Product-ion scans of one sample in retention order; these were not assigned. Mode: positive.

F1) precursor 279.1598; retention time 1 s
strong (>30%): 149.0234
medium (5-30%): 229.9237 239.9196
weak (<5%): 249.9015

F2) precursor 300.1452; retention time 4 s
strong (>30%): 282.2778 283.1676
medium (5-30%): 68.9009 117.1104 148.1064 204.0480 211.0255 241.0539 242.0052 254.3191 256.1584 259.0335 272.2510 284.7755

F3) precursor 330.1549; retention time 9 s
strong (>30%): 186.0826 210.9578 258.1190 270.9626 272.2716 287.9323 312.1302 313.1637
medium (5-30%): 165.0426 169.2066 244.7903 248.0868 254.2152 270.0750

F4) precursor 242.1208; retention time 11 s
strong (>30%): 156.9606 182.1729 196.2125 224.0548
medium (5-30%): 113.1321 143.0154 150.0629 165.1301 183.1176 184.2170 197.9238 225.2735

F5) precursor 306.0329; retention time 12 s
strong (>30%): 306.0325
medium (5-30%): 120.9820 138.9926 148.9882 164.9212 265.9901
weak (<5%): 226.8858 247.9784 275.9858 288.0217

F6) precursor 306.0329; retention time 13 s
strong (>30%): 219.1274 220.9650 242.9810 264.2620 270.0968 278.8431 288.2152 289.1904
medium (5-30%): 165.0918 202.0284 247.7646 261.3017 273.9418 287.2333

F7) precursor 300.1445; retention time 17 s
strong (>30%): 254.1241 282.1357 283.3387
medium (5-30%): 149.0236 156.9337 179.0139 201.1931 219.1856 241.1121 242.1771 263.2766 264.1071 274.9553 281.1617

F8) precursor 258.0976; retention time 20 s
strong (>30%): 168.0900 199.9927 240.2863 241.1161
medium (5-30%): 149.1006 159.1755 178.1720 179.0062 185.0531 185.9489 198.9259 215.0349 239.2781 242.7405

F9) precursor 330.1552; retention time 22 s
strong (>30%): 186.1245 211.0032 270.0993 311.2433 311.9735 313.0714
medium (5-30%): 145.1402 187.1747 207.0830 244.9067 254.0914 256.1952 258.0262 288.8654

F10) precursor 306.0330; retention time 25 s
strong (>30%): 306.0327
medium (5-30%): 120.9820 138.9926 148.9883
weak (<5%): 164.9210 220.9706 226.8860 247.9788 265.9904 275.9855 288.0229

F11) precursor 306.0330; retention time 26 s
strong (>30%): 221.0399 247.0637 248.0571 278.9422 288.1460 289.1690
medium (5-30%): 167.1341 178.0574 220.2720 234.0782 243.0333 262.1711 269.2673 270.0026

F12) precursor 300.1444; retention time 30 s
strong (>30%): 282.1382 283.1447
medium (5-30%): 168.0524 199.9471 215.1140 240.0875 241.1848 241.9532 258.9707 265.1958 269.9522 272.2677 284.0427 290.8430

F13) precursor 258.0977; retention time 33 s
strong (>30%): 149.0822 201.1814 212.9126 215.9529 216.9326 230.0968 240.1558 241.1153 258.0989
medium (5-30%): 179.9742 186.1068 199.1031 242.0768 249.0293

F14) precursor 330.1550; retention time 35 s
strong (>30%): 186.0554 207.1407 245.1378 253.9765 293.7558 312.1762 313.2349
medium (5-30%): 206.0401 210.9734 269.7212 272.0601 286.0428 288.9155 311.2774

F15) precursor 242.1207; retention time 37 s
strong (>30%): 182.1626 196.0385 224.2551 225.2603
medium (5-30%): 58.0730 110.0979 127.1153 157.0098 172.1563 198.0262 200.0436 210.1949 213.8587 216.0460

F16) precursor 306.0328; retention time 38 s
strong (>30%): 306.0326
medium (5-30%): 120.9819 138.9926 148.9883 164.9209 265.9900
weak (<5%): 226.8860 247.9789 275.9861 288.0210

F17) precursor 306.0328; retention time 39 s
strong (>30%): 175.1225 220.9807 278.8774 287.3133 288.2688
medium (5-30%): 151.1927 224.1065 243.0606 245.0906 246.0906 265.8567 269.9330 286.1825 289.0886

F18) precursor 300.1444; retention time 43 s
strong (>30%): 140.1624 240.0572 258.2371 265.1265 272.3287 282.1941 283.0365
medium (5-30%): 112.9646 156.0857 212.1093 218.2146 255.9191 259.1177 281.1693

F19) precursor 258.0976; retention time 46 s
strong (>30%): 186.0702 239.1796 241.2250
medium (5-30%): 102.0965 159.1794 169.1339 173.0655 198.9949 200.2130 215.1053 216.9052 222.2505 223.0096 226.2648

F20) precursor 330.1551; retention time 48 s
strong (>30%): 145.1649 186.0922 207.1518 210.9863 245.0043 269.0328 269.9980 272.3013 293.9147 295.1603 311.3441 313.3012
medium (5-30%): 253.9281 288.8880

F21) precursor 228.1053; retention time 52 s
strong (>30%): 168.0720 193.2112 210.1344 211.0439
medium (5-30%): 85.0271 88.0799 127.1418 146.9941 156.1390 165.0705 170.0895 177.0865 186.1943 198.1560

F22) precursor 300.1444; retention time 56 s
strong (>30%): 240.1175 264.1783 283.1555
medium (5-30%): 129.0177 196.1568 212.2537 214.0299 218.8400 238.0139 241.1937 242.0388 258.0051 265.2762 282.3160

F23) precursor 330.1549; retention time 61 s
strong (>30%): 186.0480 211.1496 311.2020 312.0812 313.2101
medium (5-30%): 145.0952 188.1649 245.0529 248.0091 251.9891 271.0634 272.1387 284.1371 288.6863

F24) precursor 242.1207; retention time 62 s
strong (>30%): 198.0343 206.1920 224.2091 225.0471
medium (5-30%): 106.1172 125.1319 141.0678 156.8608 165.0699 196.2434 200.0327

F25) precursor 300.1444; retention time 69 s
strong (>30%): 168.0748 256.0166 282.0344 283.1444 283.9981
medium (5-30%): 156.1355 176.1092 215.0866 220.1328 241.0453 254.1477 264.1555 272.2573 281.2395

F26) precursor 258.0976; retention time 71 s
strong (>30%): 185.9207 240.1895 241.0885
medium (5-30%): 104.1235 142.1116 184.0223 197.0335 198.2498 199.0882 199.8702 200.9052 203.1828 217.0296 229.2105

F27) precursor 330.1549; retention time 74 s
strong (>30%): 144.8223 186.0159 270.0983 288.8736 312.1723
medium (5-30%): 162.9494 211.0974 211.9834 245.0124 248.8861 258.1190 287.0486 288.0154 313.1242

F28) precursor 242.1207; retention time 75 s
strong (>30%): 156.8618 168.1855 182.1460 196.2288 200.1622 225.1656
medium (5-30%): 114.0597 135.1056 178.1346 184.0817 185.0692 198.2414 207.2294 223.1864

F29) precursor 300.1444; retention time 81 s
strong (>30%): 106.1432 228.0652 258.9936 282.1086 283.1776
medium (5-30%): 111.1095 165.1185 212.2478 226.2767 240.0921 254.0010 257.7473 272.3082 297.2413

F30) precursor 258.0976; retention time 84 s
strong (>30%): 198.1100 240.1375 241.1555
medium (5-30%): 81.0501 149.1805 168.9321 172.9326 196.0625 199.1485 199.9400 212.2018 214.9861 223.2451 231.0426

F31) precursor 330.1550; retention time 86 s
strong (>30%): 186.1459 244.9973 270.2477 312.1131 312.9760 330.1597
medium (5-30%): 145.0902 207.1394 211.1031 247.8770 253.2685 258.1888 270.8536 287.9206

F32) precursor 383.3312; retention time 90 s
strong (>30%): 323.1269 365.2327
medium (5-30%): 81.1027 165.0010 239.2405 243.2315 284.9427 297.9892 325.1488 327.2236 338.9977 341.9658 347.0964 366.3953

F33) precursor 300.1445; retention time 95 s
strong (>30%): 265.1105 282.1010 283.0838
medium (5-30%): 102.1006 219.1828 237.1173 240.0256 240.9357 244.2543 253.0267 257.9291 263.9473 272.2763 281.1902

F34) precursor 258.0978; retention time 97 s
strong (>30%): 199.8986 216.1170 217.1128 240.0586 241.0747
medium (5-30%): 104.0909 128.0872 170.0125 173.1150 199.2355 215.1285 230.1988 231.1417 235.1433

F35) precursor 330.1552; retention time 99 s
strong (>30%): 165.0011 186.1432 211.1764 245.0219 269.9884 312.1955 313.0284
medium (5-30%): 141.0217 207.2596 257.2907 272.1898 285.2742 286.1121 321.1900

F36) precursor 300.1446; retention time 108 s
strong (>30%): 95.0843 255.9755 272.2412 282.1392 283.1414
medium (5-30%): 150.1721 201.1558 237.2371 237.9473 239.9783 241.1038 242.0879 257.1361 257.8431

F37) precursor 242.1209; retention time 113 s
strong (>30%): 182.1668 214.0664 224.1565
medium (5-30%): 113.0164 128.0255 130.0264 181.1748 183.1794 184.8359 195.2039 196.2199 199.1102 201.0260 206.2563

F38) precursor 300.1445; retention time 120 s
strong (>30%): 240.9421 282.2418 283.2788
medium (5-30%): 180.1210 194.1324 212.2533 214.8736 236.0266 236.7446 240.3019 242.3020 245.0994 254.2007 258.9716

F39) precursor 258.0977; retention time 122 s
strong (>30%): 216.8915 223.1954 240.1472 241.1325
medium (5-30%): 155.1783 157.1127 169.1481 173.0973 200.1827 212.1704 214.2475 217.9617 222.1263 239.0437

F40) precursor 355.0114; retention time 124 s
strong (>30%): 292.9670 294.9052 308.9653 310.0138 310.9480 337.0676
medium (5-30%): 239.1121 247.0547 251.0957 266.0985 267.0215
weak (<5%): 103.0970 196.1074 265.0465

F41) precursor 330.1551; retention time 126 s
strong (>30%): 287.0471
medium (5-30%): 186.1524 269.0712 312.2030 313.1772
weak (<5%): 213.1678 225.0508 242.8880 272.0556 302.1894

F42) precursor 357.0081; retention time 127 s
strong (>30%): 294.9967 297.0397 310.9560 339.0508
medium (5-30%): 247.1487 268.0573 293.9787 295.9777 298.1588 309.9752 311.9886 312.9765 338.0284
weak (<5%): 299.0889

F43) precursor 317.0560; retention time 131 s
strong (>30%): 271.0176 288.9882 299.0850
medium (5-30%): 298.1739
weak (<5%): 256.2217 285.1612 300.0669

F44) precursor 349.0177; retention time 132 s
strong (>30%): 215.0328 261.0381 305.0280 349.0176
medium (5-30%): 171.0428 187.0013 199.0491 231.1132 233.0069 233.0433 246.0145 259.0224
weak (<5%): 189.9646 201.0172

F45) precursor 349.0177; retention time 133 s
strong (>30%): 231.0839 305.0005
medium (5-30%): 188.1017 215.0277 260.9600 304.2841 316.1368 317.1569 331.2313
weak (<5%): 289.0946 315.2765 330.2068 332.2123 340.2107

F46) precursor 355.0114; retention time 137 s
strong (>30%): 308.9720 323.1150 337.1032
medium (5-30%): 103.0993 267.0918 281.1757 293.1256 294.8539 297.1020 310.0274 311.0676 322.2768 336.1696 338.1858

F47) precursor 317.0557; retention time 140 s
strong (>30%): 270.9778 289.1304 298.2078 299.1151
medium (5-30%): 122.1042 256.1877 257.1424 271.7802 282.2359 288.1313 300.1789 301.1824
weak (<5%): 200.9867 285.1796

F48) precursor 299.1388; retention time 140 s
strong (>30%): 253.1807 255.0731 271.1358 281.1225
medium (5-30%): 169.0222 199.0971 227.0685 239.1289 254.0204 257.1459 267.2121 273.1635 282.1853 284.1777

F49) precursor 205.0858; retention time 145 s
strong (>30%): 188.0707 205.0883
medium (5-30%): 90.9873 102.0720 110.0463 145.0499 146.0584 163.0753 170.8996 187.0845

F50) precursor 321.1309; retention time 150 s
strong (>30%): 277.2038
medium (5-30%): 195.1578 215.2173 233.0535 238.8778 257.1470 261.0909 275.0062 303.1997
weak (<5%): 177.1789 247.1179 265.1920 289.1807 302.2910

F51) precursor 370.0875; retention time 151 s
strong (>30%): 135.0074 161.2019 175.1310 189.1602 203.1984 215.1483 233.1444 243.1566 257.2644 259.1715 287.2094 288.1051 338.1508 353.2318

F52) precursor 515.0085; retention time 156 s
strong (>30%): 104.9921 186.9955 268.9986

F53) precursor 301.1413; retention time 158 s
strong (>30%): 301.1442
medium (5-30%): 241.0945 245.1090 255.0842 257.2199 269.1195 283.1150 284.1524
weak (<5%): 170.9696 213.1679 219.0715 227.1781 241.9986 243.0369

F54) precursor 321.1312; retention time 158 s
strong (>30%): 238.9714 277.0876
medium (5-30%): 156.9663 187.0570 233.0588 257.0179 261.1307 274.9758 277.9546 289.2028 303.2553
weak (<5%): 247.0602 262.2821 304.1143

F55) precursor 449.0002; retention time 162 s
strong (>30%): 128.9534
medium (5-30%): 175.1548 202.9190 224.8344 249.0979 284.9229 320.2738 367.0685 393.0864 405.0816 408.4590
weak (<5%): 112.0537 140.9602 241.0729

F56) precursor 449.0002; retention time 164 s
strong (>30%): 366.9275 390.9332 393.1368 404.9107
medium (5-30%): 285.1313 308.2064 309.0816 346.2160 387.0251 417.2726 422.7670 430.3511 431.1913 432.3487

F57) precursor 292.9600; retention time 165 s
strong (>30%): 128.8648 275.1580
medium (5-30%): 178.9797 189.2331 210.9821 233.1156 235.0714 249.2260 251.1255 257.2944 260.0590 261.1412 264.2287 276.2274

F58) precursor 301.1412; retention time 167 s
strong (>30%): 241.0606 255.1380 257.1717 283.1172 284.0968
medium (5-30%): 85.1128 139.1340 171.1252 183.1819 203.2044 242.2578 245.1152 269.1790
weak (<5%): 185.0296

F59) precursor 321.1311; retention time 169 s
strong (>30%): 277.1537 303.2301
medium (5-30%): 177.0612 187.1265 195.1949 233.0407 239.0371 261.0925 263.2639 285.0668 289.1794 293.3014 302.1541 304.0683

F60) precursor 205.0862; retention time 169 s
strong (>30%): 164.9204 205.0878
medium (5-30%): 104.9926 159.1187 163.0737 177.0910 178.9610 187.0861 188.0706
weak (<5%): 95.8577 160.9492 162.1561 163.1124 174.1615

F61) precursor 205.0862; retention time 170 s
strong (>30%): 149.0216 187.1776 188.0987
medium (5-30%): 147.0455 200.2380
weak (<5%): 108.9447 119.1527 159.1100 162.1195 173.0394

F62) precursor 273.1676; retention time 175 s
strong (>30%): 215.0951
medium (5-30%): 137.0403 145.1168 155.0505 156.9801 163.0845 173.2135 213.1174 227.2618 229.0679 232.1126 237.0665 245.1833 257.0427

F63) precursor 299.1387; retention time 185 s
strong (>30%): 239.2060 271.0437 281.1248
medium (5-30%): 94.9893 121.0051 137.0237 199.0421 225.1978 228.2572 253.2269 255.1612 256.1204 267.0853 282.0995

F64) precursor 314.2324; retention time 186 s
strong (>30%): 255.1338
medium (5-30%): 85.0195 153.0967
weak (<5%): 135.0579 296.0107 297.2174

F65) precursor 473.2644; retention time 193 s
strong (>30%): 235.2031 409.3157 415.2563 437.3134 455.4000
medium (5-30%): 189.1954 217.2218 387.7679 391.0501 412.9489 414.4616 427.4044 428.8684 454.4065

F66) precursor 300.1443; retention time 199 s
strong (>30%): 282.1718 283.1898
medium (5-30%): 102.9921 160.9143 169.1153 189.1671 239.2253 240.0676 242.1740 253.0672 256.0233 259.1064 264.1545 284.2579

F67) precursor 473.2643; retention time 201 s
strong (>30%): 413.1076 415.1232 454.7140 455.4592
medium (5-30%): 175.2067 235.2063 263.1003 337.1068 391.1770 396.9166 409.3269 427.3358 429.3522 437.3164

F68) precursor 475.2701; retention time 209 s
strong (>30%): 325.1797 351.2452 415.1035 416.2023 417.0055
medium (5-30%): 119.0705 353.9272 392.4444 397.3749 401.0633 429.3023 443.4846 456.3773 457.2708

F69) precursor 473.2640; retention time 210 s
strong (>30%): 415.1739 455.2966
medium (5-30%): 139.1419 178.0191 217.2253 339.2779 344.3163 347.0620 391.0429 423.1634 434.9990 436.2037 441.3036 456.1519

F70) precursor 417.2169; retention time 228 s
strong (>30%): 119.0370 120.0521
medium (5-30%): 127.0699 278.0906 295.0778 296.0917
weak (<5%): 91.0388 117.0981 121.1203 128.0054 133.0877 134.0021 277.1031 280.2162

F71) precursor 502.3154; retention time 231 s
strong (>30%): 415.1498 485.3528
medium (5-30%): 119.0366 280.3282 295.1087 383.2369 397.2631 417.0665 441.9387 443.9392 483.3095 484.2955 493.4444
weak (<5%): 457.3761

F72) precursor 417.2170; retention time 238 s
strong (>30%): 119.0854 120.0886
medium (5-30%): 121.0923
weak (<5%): 130.9504 132.9017 139.0200 216.1440 225.1037 321.7169

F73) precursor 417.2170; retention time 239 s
strong (>30%): 119.0756 120.0674
medium (5-30%): 127.0079 133.0155 278.0693 295.0617 296.0573
weak (<5%): 91.0582 134.0227 247.1825 248.0593 260.0486 277.0746 280.0970

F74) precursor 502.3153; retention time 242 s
strong (>30%): 415.1902
medium (5-30%): 484.3228 485.3112
weak (<5%): 119.1314 295.1777 397.3092 466.2418 467.2825

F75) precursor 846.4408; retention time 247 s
strong (>30%): 431.1036 432.2527 437.2362 550.1384 663.3243 713.3587 728.2361 761.3855 783.5874 785.8323 788.3447 809.8964 811.0767 828.3885

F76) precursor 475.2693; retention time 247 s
strong (>30%): 415.1761 416.2553
medium (5-30%): 119.1219 303.1121 319.0995 340.1502 341.0768 397.3042 430.9455 456.3441 457.1415
weak (<5%): 295.2127 359.3990 398.1703

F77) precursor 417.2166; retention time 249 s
strong (>30%): 119.0611 120.0326
medium (5-30%): 126.9959 133.0960 278.0280 295.0291 296.0705
weak (<5%): 91.0454 128.0693 134.0493 248.0406 277.0682 280.0698

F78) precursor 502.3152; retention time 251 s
strong (>30%): 415.2309 485.3589
medium (5-30%): 119.0680 264.1687 281.2148 483.3761 484.3049
weak (<5%): 264.8115 368.1759 397.1655 416.0298 457.3216 467.4663 493.7973

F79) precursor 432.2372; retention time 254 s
strong (>30%): 396.3002 414.2440 415.2101
medium (5-30%): 368.3739 378.3318 395.6664
weak (<5%): 298.1682 320.9439 322.9047 347.2057 373.8078 377.4384 387.2218 397.0083

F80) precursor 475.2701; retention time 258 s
strong (>30%): 303.1321 415.0360 416.4196 417.1924 456.3077 457.1629
medium (5-30%): 281.1339 331.1214 340.9924 357.1072 359.1108 399.2207 457.9427 465.5229

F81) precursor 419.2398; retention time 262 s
strong (>30%): 275.1797 293.1421 383.0985 401.3219
medium (5-30%): 119.0841 197.1913 263.1762 302.7461 333.8420 358.9363 360.9914 373.4333 376.1040 400.2731

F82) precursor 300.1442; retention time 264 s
strong (>30%): 282.1260 283.2258
medium (5-30%): 138.0008 175.1326 187.9526 199.2115 200.0051 238.1691 239.8290 243.0908 259.2398 265.0748 272.3066
weak (<5%): 254.1934

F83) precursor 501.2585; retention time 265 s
strong (>30%): 288.1493 415.2426 416.0129 440.9559 443.1355 465.2941 483.3424 484.3675
medium (5-30%): 207.0872 213.0375 279.9974 418.9958 459.8933 492.2885

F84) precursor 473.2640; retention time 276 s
strong (>30%): 455.3289
medium (5-30%): 292.8953 329.2779 355.1364 357.3141 359.0083 412.7947 415.0677 419.3707 428.7917 437.2026 437.9733 454.3159 456.3258

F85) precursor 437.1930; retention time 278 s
strong (>30%): 210.0909 303.1286 377.2552 395.9358 419.4390
medium (5-30%): 227.2209 228.2635 323.0916 324.9609 351.9473 379.1688 401.2761 402.4572 420.4966

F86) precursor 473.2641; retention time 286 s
strong (>30%): 329.2085 437.2820 455.1880
medium (5-30%): 330.1974 365.2606 413.0610 414.4158 415.2569 456.2360
weak (<5%): 333.1036 357.2499 363.2461 377.3157 391.0728

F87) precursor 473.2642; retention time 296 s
strong (>30%): 455.3260
medium (5-30%): 329.1375 353.3939 357.2202 377.1934 388.2024 391.1589 413.0148 415.0990 419.4625 429.1803 436.9246 437.5265 456.1052

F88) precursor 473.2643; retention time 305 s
strong (>30%): 357.1467
medium (5-30%): 437.3421 455.3545
weak (<5%): 124.9821 165.8746 190.0047 211.2563 277.3410 292.1988 340.7271 364.0670 378.2715 381.7930 460.4205

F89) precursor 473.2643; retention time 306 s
strong (>30%): 455.3300
medium (5-30%): 357.2006 387.9935 412.3418 413.1291 413.9886 415.0581 415.8560 427.2236 431.7580 437.2060 454.3824 456.2493 464.1200

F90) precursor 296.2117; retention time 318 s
strong (>30%): 279.1643
medium (5-30%): 222.1575 223.0530 278.2708
weak (<5%): 184.1153 221.0401 233.0713 236.2567 254.9508

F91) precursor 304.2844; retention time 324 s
strong (>30%): 122.0311
medium (5-30%): 74.0865 256.2599 286.2676 287.2281
weak (<5%): 71.0751 85.1185 86.0848 118.0675

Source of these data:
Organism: Homo sapiens
Study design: Plasma lipidomics of two patient cohorts sampled before and one hour after an intervention: exercise treadmill testing or a planned myocardial infarction. Each patient serves as their own control.
Preparation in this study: Modified Folch chloroform/methanol extraction of 25 µL plasma; reversed-phase CSH C18 LC with positive ESI on an LTQ Orbitrap Velos; Agilent 6560 IM-QTOF also used.
Extract: modified Folch chloroform/methanol
Method: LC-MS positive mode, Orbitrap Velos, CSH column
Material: plasma
Title: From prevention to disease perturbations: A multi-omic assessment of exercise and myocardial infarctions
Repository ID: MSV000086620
